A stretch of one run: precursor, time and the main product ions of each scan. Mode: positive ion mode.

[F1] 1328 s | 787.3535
Main peaks (>25%) | 267.2550; 268.2310
Other peaks (<25%) | 71.0100; 80.9740; 83.0450; 86.1060; 95.0721; 97.0121; 100.0380; 109.0461; 128.1701; 184.0560; 266.3040; 266.8340; 310.2380; 311.2810; 316.2941; 606.2510; 606.5671; 730.5920

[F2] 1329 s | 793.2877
Main peaks (>25%) | 86.0401; 184.1150
Other peaks (<25%) | 68.9261; 70.0771; 71.0710; 81.0580; 84.0240; 86.9870; 104.1180; 129.9270; 185.0660; 297.1820; 298.2720; 490.0190; 491.1710; 508.8251; 521.9531; 529.2690; 530.0090; 543.0391; 545.9770; 547.0700; 589.9660; 647.4050; 669.3540; 670.2770; 705.2590; 775.3701

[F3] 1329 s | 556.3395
Main peaks (>25%) | 314.3390; 315.3290
Other peaks (<25%) | 61.9651; 315.9600; 501.3911

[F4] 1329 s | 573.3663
Main peaks (>25%) | 314.3690; 556.4070
Other peaks (<25%) | 61.8920; 81.0551; 95.0940; 123.0761; 203.1071; 313.2010; 315.2201; 461.2340; 506.6790; 555.4611

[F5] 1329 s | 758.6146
Main peaks (>25%) | 184.0421; 603.5840
Other peaks (<25%) | 95.1161; 124.9720; 265.1010; 299.1660; 358.9301; 381.3370; 399.4590; 604.1591; 663.6880

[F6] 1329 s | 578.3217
Main peaks (>25%) | 184.0410; 465.2581; 466.2851; 522.3201
Other peaks (<25%) | 81.0471; 84.1161; 123.0630; 166.1210; 202.1171; 216.1370; 285.0930; 286.2700; 298.1390; 325.7120; 334.6901; 335.1760; 384.9860; 392.2040; 409.0351; 410.2360; 412.4850; 473.7050; 476.2960; 478.2130; 485.2230; 506.9531; 521.3870; 560.4820

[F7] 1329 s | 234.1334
Main peaks (>25%) | 110.9681; 155.0571; 172.9830; 217.0611
Other peaks (<25%) | 57.0340; 58.9420; 71.0230; 80.9770; 83.0020; 88.9840; 97.1060; 99.1250; 100.9790; 111.8951; 121.9711; 127.0180; 129.0541; 146.9910; 149.9280; 159.9261; 178.1671; 179.0831; 188.2181; 197.9821; 199.1250; 206.0960; 216.1070; 232.1851

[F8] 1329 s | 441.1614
Main peaks (>25%) | 99.0621; 352.1371
Other peaks (<25%) | 56.9440; 69.0550; 71.0290; 80.9280; 83.0751; 85.0421; 95.0971; 97.0420; 109.0640; 111.1280; 149.1301; 153.0460; 159.0000; 181.0460; 184.1390; 199.1640; 247.2230; 284.3090; 315.1891; 341.3710; 357.0891; 370.8880; 381.3411; 385.2160; 398.9651; 423.1841

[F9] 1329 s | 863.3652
Main peaks (>25%) | 74.0070; 184.1840; 294.2280; 688.0001; 772.3171
Other peaks (<25%) | 128.0321; 143.9090; 267.0240; 358.1080; 416.8690; 451.1940; 469.3950; 489.0780; 498.2370; 502.3300; 533.8530; 550.0740; 588.3680; 591.1200; 598.5090; 634.1850; 646.7690; 703.7890; 772.8600; 780.2960; 803.5470; 819.7601; 845.4960

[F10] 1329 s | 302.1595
Main peaks (>25%) | 99.0680
Other peaks (<25%) | 54.9330; 57.0640; 66.9150; 68.9560; 81.0140; 84.0121; 84.9851; 95.0831; 97.0981; 102.0711; 108.8490; 123.0480; 133.1111; 141.0921; 149.0230; 155.1690; 161.8331; 163.0150; 173.0081; 174.0010; 175.1810; 202.0360; 213.0921; 215.9910; 267.1011; 283.9560; 284.2760

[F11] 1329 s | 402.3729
Main peaks (>25%) | 99.0120; 221.1420; 225.0760; 239.0961; 295.0540; 299.0230
Other peaks (<25%) | 54.9690; 57.0300; 72.9441; 81.0480; 91.1140; 97.1351; 123.1320; 148.9281; 165.0951; 166.1640; 166.9830; 202.2330; 203.0011; 223.0570; 227.0390; 281.0511; 283.1550; 313.1251; 367.2900; 367.8350; 369.0980; 385.4501

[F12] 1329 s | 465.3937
Main peaks (>25%) | 353.1210; 409.3151
Other peaks (<25%) | 69.0430; 71.0510; 81.0201; 83.0340; 94.9731; 97.0880; 109.1220; 121.0011; 123.1330; 127.1260; 149.0010; 151.0800; 165.0301; 180.9540; 184.0471; 251.1230; 259.1630; 360.1511; 361.7731; 362.1381; 383.3700; 405.3611; 409.8541; 430.3830; 432.0670; 447.3760

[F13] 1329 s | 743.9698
Main peaks (>25%) | 184.1251; 469.8660; 490.1180; 496.9390; 511.7680; 512.1880; 539.0120; 620.9611
Other peaks (<25%) | 240.1111; 266.2610; 355.1110; 356.8650; 399.4141; 400.7580; 412.6551; 426.9431; 427.9891; 428.7100; 454.6671; 455.0420; 525.7581; 537.9860; 538.6140; 539.4581; 560.2200; 578.8600; 583.5800; 620.2891

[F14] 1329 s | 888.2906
Main peaks (>25%) | 310.1960; 311.3780
Other peaks (<25%) | 81.0220; 83.0480; 95.1150; 96.1040; 96.9841; 100.0410; 102.1161; 104.0500; 109.0460; 112.1240; 152.1121; 169.1050; 170.1671; 207.1370; 267.2280; 268.1350; 292.9921; 401.7201; 441.0630; 443.3980; 469.3800; 551.1380; 621.4661; 661.4770; 787.5010; 804.6990

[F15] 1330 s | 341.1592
Main peaks (>25%) | 72.9631; 90.9700; 325.0580
Other peaks (<25%) | 54.9260; 56.9980; 66.9781; 68.9400; 71.0551; 74.9640; 81.0540; 83.1120; 95.0320; 97.0570; 99.0820; 109.1060; 119.0910; 121.0620; 123.0260; 134.9970; 159.0061; 165.0901; 172.9840; 189.0631; 217.2370; 239.1630; 285.1130; 298.9960; 323.1980

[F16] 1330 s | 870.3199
Main peaks (>25%) | 183.9850; 314.3410
Other peaks (<25%) | 86.1110; 104.0560; 133.1250; 245.2250; 315.0090; 384.9731; 386.0760; 409.3690; 414.1110; 469.9371; 471.6670; 474.0190; 483.5910; 484.4550; 539.1061; 556.9741; 619.3730; 639.0920; 651.2401; 695.5680; 796.4390; 810.4400; 811.4640; 826.4330; 835.6201; 842.5010

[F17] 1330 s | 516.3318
Main peaks (>25%) | 102.1190; 404.2470; 460.3100; 516.3290
Other peaks (<25%) | 57.0661; 88.0740; 97.1060; 100.1351; 103.9971; 119.0960; 135.0890; 242.8560; 260.1761; 321.3230; 348.0010; 348.3150; 354.8871; 355.3011; 379.3021; 403.2680; 415.3140; 445.5450; 457.4281; 459.4520; 470.2020; 481.4631; 498.2200; 499.3351

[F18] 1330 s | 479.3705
Main peaks (>25%) | 142.0400; 149.0831; 284.9490; 302.0020; 372.0840; 423.3651
Other peaks (<25%) | 69.0481; 97.0741; 150.9871; 165.0690; 167.0190; 202.1181; 223.0740; 224.0770; 225.0560; 227.1360; 239.1441; 239.9060; 242.0270; 298.1030; 300.2610; 301.2120; 367.2191; 370.1161; 419.2890; 430.2620; 446.4120; 461.3960

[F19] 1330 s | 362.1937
Main peaks (>25%) | 229.0930; 229.9740; 280.0910; 296.1201; 306.0800
Other peaks (<25%) | 73.0041; 80.9941; 104.9960; 109.0110; 120.9570; 141.1620; 184.9720; 186.0730; 194.9160; 197.9200; 213.0510; 213.9570; 214.9821; 215.9381; 219.7930; 249.0340; 250.3060; 275.9680; 281.9700; 305.2010; 309.3121; 315.9950; 334.3900

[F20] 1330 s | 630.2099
Main peaks (>25%) | 225.1470; 301.0641; 355.9181; 357.0730; 358.0950; 359.0551
Other peaks (<25%) | 72.9950; 90.9930; 184.0041; 223.0300; 224.0640; 226.0840; 227.1080; 287.0440; 288.9720; 298.9961; 299.9480; 302.1640; 303.0130; 355.0721; 356.3620; 361.0041; 362.0520; 362.9561; 373.1010; 373.9170; 374.9880; 432.9991

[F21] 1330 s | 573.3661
Main peaks (>25%) | 314.3000; 315.3571; 557.4011
Other peaks (<25%) | 69.9571; 73.9760; 85.0190; 89.1271; 94.9751; 100.9310; 111.0591; 121.1450; 183.9020; 236.8780; 240.0840; 298.9270; 303.9840; 312.1250; 314.9680; 357.0860; 411.3460; 426.1611; 462.2480; 472.2460; 518.4310; 530.2021; 539.4920; 546.4110; 556.4650

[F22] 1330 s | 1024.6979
Main peaks (>25%) | 469.2761
Other peaks (<25%) | 103.8471; 197.0790; 262.2971; 281.7450; 285.0590; 295.2281; 354.4160; 369.0650; 369.9040; 389.1790; 393.0040; 397.7710; 469.7131; 491.4080; 508.0271; 518.3591; 519.5460; 577.1370; 599.1470; 725.1900; 759.3110; 784.7250; 808.1570; 838.4130; 840.6240; 1006.7300; 1015.9620

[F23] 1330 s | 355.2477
Main peaks (>25%) | 73.0421; 91.1200; 285.0291
Other peaks (<25%) | 57.0150; 66.9551; 69.0490; 71.0570; 74.9621; 81.1090; 83.0531; 85.0260; 92.9660; 95.0281; 97.0850; 109.1390; 111.1110; 147.0760; 151.0820; 165.0780; 186.9240; 229.2621; 249.2530; 267.0620; 268.9450; 277.1730; 303.1870; 337.2621; 338.9861

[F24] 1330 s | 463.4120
Main peaks (>25%) | 359.0030; 359.9951; 430.1010
Other peaks (<25%) | 56.9490; 73.0740; 83.0820; 91.0630; 95.1090; 97.0830; 149.0040; 150.0401; 151.0030; 166.8590; 167.9400; 176.9461; 195.0171; 223.1740; 224.9440; 340.8730; 341.9401; 342.3091; 359.4370; 403.1990; 407.2810; 427.2261; 445.2540; 445.9740; 446.3290

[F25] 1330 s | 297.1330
Main peaks (>25%) | 54.9811; 56.9800; 72.9721; 91.1270; 225.0420; 227.0871
Other peaks (<25%) | 69.0521; 71.0350; 75.0340; 81.0490; 85.1090; 93.0660; 95.0030; 97.1080; 107.0991; 109.0731; 111.0890; 123.1261; 132.9971; 135.0811; 139.1390; 170.0590; 199.1461; 226.1000; 229.0400; 279.2861; 281.0440; 283.0600

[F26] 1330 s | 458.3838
Main peaks (>25%) | 73.0201; 149.0300; 167.0210; 221.0591; 224.9881; 226.9951; 239.0361; 299.0080; 403.2750
Other peaks (<25%) | 118.9640; 123.1620; 133.0341; 146.9050; 153.1011; 207.0750; 265.2381; 281.0460; 284.8380; 285.3081; 294.8470; 295.2440; 298.3251; 305.2500; 313.2140; 347.0561; 369.1151; 381.2550; 441.4091

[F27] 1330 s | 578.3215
Main peaks (>25%) | 194.9520; 411.0860; 467.2430; 523.3690; 561.4960
Other peaks (<25%) | 70.9170; 86.0570; 133.1071; 148.9900; 184.0630; 193.1441; 216.0480; 249.1111; 285.1640; 292.9840; 311.2950; 325.8291; 391.3881; 407.0721; 409.1530; 413.6920; 438.4220; 466.3190; 534.2881; 536.7891; 543.6450; 547.0390; 569.3470

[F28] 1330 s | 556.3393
Main peaks (>25%) | 315.2831; 316.3491
Other peaks (<25%) | 59.0350; 61.9161; 85.0241; 94.9790; 102.0280; 117.1321; 123.1320; 127.1390; 132.0761; 299.2390; 301.2740; 313.3681; 314.1160; 315.9330; 316.8581; 339.3210; 369.3661; 383.3130; 397.3841; 429.2900; 485.3221; 501.2650; 502.1590; 502.5030; 523.4220; 541.4230

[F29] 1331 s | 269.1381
Main peaks (>25%) | 54.9751; 57.0020; 70.9761; 98.9780; 99.9331; 158.1581
Other peaks (<25%) | 42.9440; 56.0100; 58.9760; 69.0281; 70.0731; 81.0511; 85.0000; 88.0880; 95.0360; 103.1121; 134.0481; 144.0960; 144.9420; 168.0620; 185.0110; 192.9140; 210.2410; 213.1401; 228.0450; 252.3181; 252.8230; 253.1730

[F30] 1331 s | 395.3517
Main peaks (>25%) | 83.0760; 101.0950; 111.0011; 129.0370
Other peaks (<25%) | 55.0420; 56.9571; 68.9510; 71.0110; 81.0480; 85.0870; 92.9931; 94.9650; 97.1070; 100.0711; 108.9720; 121.1010; 123.1620; 125.0621; 135.0510; 139.1350; 146.9260; 148.9980; 335.2361; 339.0560; 349.3100; 359.1120; 362.2680; 377.3281

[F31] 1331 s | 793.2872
Main peaks (>25%) | 184.0880
Other peaks (<25%) | 68.9610; 71.0220; 71.8881; 84.9180; 86.0390; 87.0411; 130.0771; 147.0240; 185.0881; 186.0530; 209.7580; 222.1780; 225.0271; 237.1861; 238.2070; 354.2101; 358.3300; 409.6730; 436.4241; 437.9091; 471.5450; 535.2961; 550.3460; 553.5270; 611.5490; 670.5100; 735.4710

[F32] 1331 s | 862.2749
Main peaks (>25%) | 80.9460; 95.0730; 240.2061; 241.1310; 264.2000; 267.2280; 283.2851; 341.4150; 358.2791; 409.1611; 489.0540; 589.8030; 590.2980; 603.9861; 644.4880; 657.6151; 725.6260; 730.1370; 802.4250; 844.4180
Other peaks (<25%) | 192.1620; 243.0150; 338.3860; 491.1530; 502.2380; 594.5200; 680.4600; 765.0730

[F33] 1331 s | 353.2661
Main peaks (>25%) | 56.8900; 68.9900; 70.9990; 85.0981; 97.0220; 100.0610; 111.0890; 123.0760; 297.1740; 335.2420
Other peaks (<25%) | 54.9180; 81.0580; 93.0840; 94.9420; 101.0290; 125.0801; 137.1701; 145.0191; 158.9780; 184.9181; 229.2091; 233.0790; 259.1880; 275.1871; 276.9640; 283.1790; 293.2600; 317.6940

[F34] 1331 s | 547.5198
Main peaks (>25%) | 210.1320; 227.2520
Other peaks (<25%) | 67.0450; 83.0680; 88.9931; 100.0881; 101.0140; 104.0870; 110.9480; 118.9740; 123.0870; 129.1141; 134.8811; 137.0690; 183.9231; 185.1651; 225.1331; 285.0200; 291.2960; 305.2361; 410.2450; 411.1350; 433.7280; 487.1711; 488.1591; 491.2560; 529.4930; 530.5500

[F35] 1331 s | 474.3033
Main peaks (>25%) | 56.9801; 232.9970; 289.0720; 345.1040; 362.0330; 377.2850; 418.3150; 457.3040
Other peaks (<25%) | 97.0410; 102.1041; 119.0460; 135.0030; 201.0600; 216.0900; 225.1350; 257.1120; 281.1350; 285.1411; 313.1920; 337.1631; 361.1111; 362.3810; 390.1910; 393.2170; 397.2370; 415.0591; 417.3270; 439.4550

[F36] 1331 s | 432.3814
Main peaks (>25%) | 119.0991; 135.1171; 167.0140; 167.9960
Other peaks (<25%) | 56.9770; 68.9891; 71.0181; 81.0191; 83.0220; 85.0840; 95.0950; 111.1030; 151.0120; 165.0420; 166.0571; 177.0850; 179.0410; 189.0190; 193.0340; 193.9920; 203.9570; 207.1340; 208.0891; 221.1030; 222.1860; 281.1650; 376.1711; 414.3521

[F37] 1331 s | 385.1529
Main peaks (>25%) | 73.0160; 90.9840; 149.0271; 151.0380; 221.0800; 223.0200; 225.0370; 226.0820; 227.0461; 239.0811; 241.1040; 301.0870; 311.0590; 331.1690
Other peaks (<25%) | 56.9940; 95.1181; 97.0300; 165.0140; 167.1100; 168.9820; 221.9330; 228.9511; 245.7621; 246.1150; 274.8940; 297.0040; 298.1700; 299.0381

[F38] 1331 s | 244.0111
Main peaks (>25%) | 54.9240; 83.1100; 159.9270
Other peaks (<25%) | 56.9590; 72.9720; 84.9631; 86.9890; 103.0520; 111.9760; 114.0431; 121.0551; 129.8641; 132.0300; 134.0180; 142.0520; 145.1321; 146.1170; 155.9730; 157.8831; 162.0950; 170.1250; 183.9100; 185.8650; 187.9680; 202.2071; 216.0121; 226.0771; 233.8031

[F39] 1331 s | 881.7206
Main peaks (>25%) | 184.1210
Other peaks (<25%) | 86.1001; 104.0770; 124.9981; 185.0161; 435.3930; 469.4390; 591.3080

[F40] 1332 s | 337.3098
Main peaks (>25%) | 54.9480; 56.9710; 58.9030; 69.0591; 71.0600; 81.0980; 83.0390; 85.0571; 87.0330; 93.0660; 95.0390; 97.0741; 109.1220; 111.1050; 123.0890; 133.1130; 135.1250; 137.1020; 147.1340; 162.9410; 221.0901; 245.2471; 249.2460; 277.1291; 281.2451; 319.1790
Other peaks (<25%) | 169.1430; 174.9211

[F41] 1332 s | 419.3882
Main peaks (>25%) | 56.9950; 71.0480; 85.0650; 149.0170
Other peaks (<25%) | 81.0250; 95.0250; 109.1371; 167.0630; 251.0570; 307.1410; 363.0630; 363.3900

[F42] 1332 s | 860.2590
Main peaks (>25%) | 239.3030; 282.2201
Other peaks (<25%) | 80.9521; 86.0320; 95.1110; 104.1401; 119.0801; 123.0350; 184.0781; 238.2730; 413.3460; 414.2610; 428.3080; 470.2720; 482.2340; 489.1770; 576.2060; 619.3760; 620.3290; 642.3020; 652.4180; 674.1440; 677.4020; 707.0440; 775.3051; 775.6940; 786.3780; 842.3210

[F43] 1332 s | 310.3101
Main peaks (>25%) | 56.9500; 59.0431; 81.1150; 95.0251; 101.0571; 123.0990; 265.1320
Other peaks (<25%) | 59.9890; 69.0400; 72.0320; 85.0500; 86.0830; 100.0590; 109.0961; 111.1430; 117.0200; 121.1420; 125.0860; 134.8740; 139.1470; 149.0260; 163.0820; 191.2190; 221.0850; 224.1811; 250.1560; 275.1041; 293.0330

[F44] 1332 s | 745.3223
Main peaks (>25%) | 184.0430; 286.3540
Other peaks (<25%) | 126.0640; 184.9191; 329.1400; 341.0940; 385.7430; 429.1320; 429.9400; 469.5070; 470.7951; 490.0731; 490.9221; 497.7160; 502.7930; 512.7101; 528.7320; 539.9510; 604.7180; 620.8230; 621.5550; 622.1721; 655.5771; 656.8641; 682.4740; 710.2530; 727.4710; 728.3381

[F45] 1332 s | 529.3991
Main peaks (>25%) | 104.1001; 184.0190; 417.2581
Other peaks (<25%) | 86.0561; 184.9121; 258.0480; 346.3660; 361.1801; 452.4410; 469.3730; 473.3900; 511.4480

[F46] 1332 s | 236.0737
Main peaks (>25%) | 56.9740; 95.1021; 140.9411; 219.0410
Other peaks (<25%) | 55.9801; 58.0411; 59.0070; 76.9910; 91.0470; 102.0370; 103.9861; 105.0430; 107.0740; 122.9671; 124.1251; 133.0651; 134.9510; 142.9251; 179.1090; 180.0780; 190.2060; 191.0711; 192.1011; 194.1980; 199.9931; 208.1940; 220.2620; 220.9411

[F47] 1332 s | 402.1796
Main peaks (>25%) | 99.0161; 149.0491; 221.1891; 222.0830; 225.0470; 226.0141; 239.0401; 239.9160; 240.2250; 295.0360; 296.0830; 300.0251
Other peaks (<25%) | 72.9670; 91.0620; 100.0030; 150.0650; 156.9171; 167.0800; 168.0341; 171.1880; 185.1040; 227.0551; 228.0620; 291.1500; 299.2130; 314.0911; 347.1630; 385.2360

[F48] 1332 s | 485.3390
Main peaks (>25%) | 142.1181; 174.1250; 429.3380
Other peaks (<25%) | 74.0540; 81.0621; 83.0451; 100.0980; 102.1141; 117.9860; 123.1230; 143.1100; 154.1760; 156.0331; 175.0400; 184.0050; 202.1290; 268.9360; 311.0730; 312.3510; 317.1350; 336.9990; 345.3060; 373.2701; 385.2990; 419.1810; 425.1730; 430.0290; 467.3051

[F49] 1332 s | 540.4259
Main peaks (>25%) | 84.9540; 340.3781; 481.4380
Other peaks (<25%) | 59.9801; 123.1490; 144.1150; 283.2770; 379.4110

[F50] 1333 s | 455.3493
Main peaks (>25%) | 56.9930; 71.0030; 148.9971; 189.1490; 231.1890; 315.1440; 343.0851; 399.2980
Other peaks (<25%) | 81.0420; 85.1060; 94.9501; 106.9760; 108.9511; 111.0670; 123.0810; 144.9400; 161.1591; 165.1250; 167.1260; 184.9390; 202.1901; 213.1700; 284.9561; 369.0750; 398.9190; 419.5050; 420.3660; 437.3121

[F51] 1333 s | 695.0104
Main peaks (>25%) | 469.7690; 511.9260; 526.8020; 553.9960
Other peaks (<25%) | 384.7000; 385.7530; 386.7770; 387.1720; 400.0400; 400.9660; 426.7270; 427.9260; 428.9010; 441.8721; 443.0110; 483.8000; 484.8880; 485.8251; 510.9220; 512.8381; 527.2230; 528.4620; 552.9540; 553.4630; 554.4300; 585.9370; 590.0421; 636.0500

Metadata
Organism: Homo sapiens
Acquired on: Orbitrap Eclipse
Sample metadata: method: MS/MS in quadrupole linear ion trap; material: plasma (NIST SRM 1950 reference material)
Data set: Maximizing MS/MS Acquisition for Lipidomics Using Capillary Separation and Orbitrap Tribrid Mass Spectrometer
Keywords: lipidomics, nanoLC, tribrid instrument
